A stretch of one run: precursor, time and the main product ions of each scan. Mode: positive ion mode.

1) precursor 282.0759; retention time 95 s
116.0558 92
145.0631 67
154.0612 131
167.0716 108
181.0921 120
182.0605 999
183.0609 206
191.1009 98
194.0597 116
194.0998 94
195.0704 92
210.0535 640
210.0894 259
210.8363 133
211.0550 106
211.0949 168
211.1251 55
222.0559 151
223.0628 151
238.0836 525
239.0927 225
240.0887 67
245.7245 110

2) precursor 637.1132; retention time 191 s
142.9495 136
145.0798 86
279.0886 94
280.0197 117
280.1028 100
301.0725 744
302.0685 136
318.0345 134
323.0529 999
323.0941 188
324.0579 303
341.0584 92
355.0476 92
362.2344 107
363.2037 88
363.3552 117
371.0616 105
381.0460 142
386.1153 92
410.1180 100
411.0122 90
412.0164 117
414.9997 130
426.2811 121
452.0408 90
453.2250 88
540.1234 90
599.0147 127

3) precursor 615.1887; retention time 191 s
120.0823 69
202.0405 86
279.0904 69
287.0626 55
294.0634 55
301.0721 199
302.0738 126
303.0727 66
320.1724 51
323.0565 49
335.3338 79
336.2518 61
336.8244 55
337.1029 999
338.1065 220
339.1067 183
355.0436 49
357.0094 61
393.0643 49
410.9760 49
418.2011 58
427.1024 51
432.8735 54
449.9932 51
458.1391 65
465.1611 55
507.1290 62
599.1607 58

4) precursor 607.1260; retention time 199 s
153.9859 58
167.0603 75
228.9445 53
242.8724 74
271.0317 119
272.7361 56
273.0181 47
274.0180 51
289.9939 49
293.0199 67
293.0555 63
296.9821 46
310.9699 61
312.0752 61
314.9897 53
335.1817 43
336.1975 75
337.1036 999
338.1075 148
339.1272 85
339.1931 43
339.8121 40
340.1273 51
345.0025 51
493.1654 48
498.4462 46
546.8811 42
597.0221 51

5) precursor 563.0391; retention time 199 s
92.0463 21
156.0095 87
158.0059 20
199.9524 36
213.0885 21
261.0518 20
271.0307 47
293.0131 999
294.0163 190
295.0091 121
295.1534 27
296.0165 21
308.0464 20
311.0259 174
312.0172 28
313.0234 45
334.0349 25
335.0397 32
345.0019 26
363.0094 33
449.2311 26

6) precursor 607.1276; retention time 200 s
92.9257 91
115.0879 100
142.9497 80
156.0131 54
176.0717 89
255.1276 63
289.2092 77
293.0076 139
308.9786 82
337.0220 76
337.1045 999
337.1479 97
338.1085 259
338.1648 82
339.1274 77
373.2175 80
386.0456 82
425.0186 55
436.9994 63
446.9586 65
457.0130 80
477.8397 69
492.9848 65
494.9333 62
501.9768 60
510.1248 60
513.2861 68
530.8503 92

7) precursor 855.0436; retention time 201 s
271.0351 138
293.0124 544
294.0233 122
295.0158 122
311.0262 116
311.9981 110
313.0278 104
314.9954 999
315.9972 183
316.9924 274
317.9890 114
333.0183 209
333.9997 106
434.0580 152
456.9790 104
510.9153 130
596.9983 160
694.0626 126
698.8735 130
740.0935 122
754.0687 126
770.3800 106
770.9236 106
776.9047 120
807.8600 128
822.8743 108
825.8881 122
837.4112 112

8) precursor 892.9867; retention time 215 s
163.0608 149
213.9569 123
279.1491 132
285.0198 395
286.0197 147
289.0807 149
307.0020 999
308.9960 523
328.9844 650
329.9825 136
330.2932 140
330.9781 172
345.0728 132
358.9911 153
377.0041 155
429.8929 125
445.0314 138
483.9746 213
606.9800 270
624.9921 897
625.9978 574
626.9898 423
627.9854 191
628.9846 306
630.9848 138
646.9724 640
648.9766 276
668.9196 130

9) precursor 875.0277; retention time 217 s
68.9580 73
151.9502 60
216.9771 48
286.0197 75
287.0157 68
307.0023 999
308.0058 189
309.0029 443
313.9322 49
325.0155 114
326.0149 58
327.0125 66
329.0001 54
330.9728 59
346.9994 71
399.8372 59
406.9281 49
459.9924 54
531.9178 70
537.8764 58
544.8561 52
590.9998 54
609.0311 60
612.0192 67
624.9706 77
626.9932 98
649.9448 53
665.0022 52

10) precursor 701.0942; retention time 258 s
115.0707 24
133.0881 39
148.9291 22
175.0811 22
221.1284 24
228.2171 23
299.0549 23
309.1950 24
333.0612 678
334.0623 127
335.0596 21
336.1005 21
355.0439 999
356.0462 119
357.0418 87
357.1074 25
373.0562 42
374.0587 21
376.0067 24
385.0479 34
385.1513 23
386.0540 21
391.0139 23
392.1783 26
663.0886 21
677.1245 24
681.0801 37
682.0917 24

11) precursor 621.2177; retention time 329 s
164.9191 54
167.0705 58
174.0121 56
193.0572 55
217.1205 80
220.9954 57
245.9990 71
262.8630 64
267.0567 83
309.9156 54
321.2335 55
321.6826 51
322.0446 65
322.1032 999
323.1108 167
324.1045 52
341.1326 60
351.9605 63
363.1206 64
365.0286 73
369.9063 54
400.1830 49
445.9500 64
446.9876 54
453.3015 48
478.9741 67
506.8743 48
508.8185 51

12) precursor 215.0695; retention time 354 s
84.9963 156
103.0043 158
103.0528 136
152.9712 158
159.0770 124
166.1057 207
168.0895 144
172.1160 119
182.0593 144
184.1115 999
185.1175 139
187.1234 156
203.1035 161
204.0593 144
212.1075 923
213.1090 241

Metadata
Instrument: maXis
Preparation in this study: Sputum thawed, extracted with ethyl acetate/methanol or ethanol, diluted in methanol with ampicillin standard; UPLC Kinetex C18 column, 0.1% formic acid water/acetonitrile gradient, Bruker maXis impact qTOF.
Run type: pooled QC
Method: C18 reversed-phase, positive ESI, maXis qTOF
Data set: Cross Sectional CF Sputum Samples
Keywords: cystic fibrosis, sputum
MassIVE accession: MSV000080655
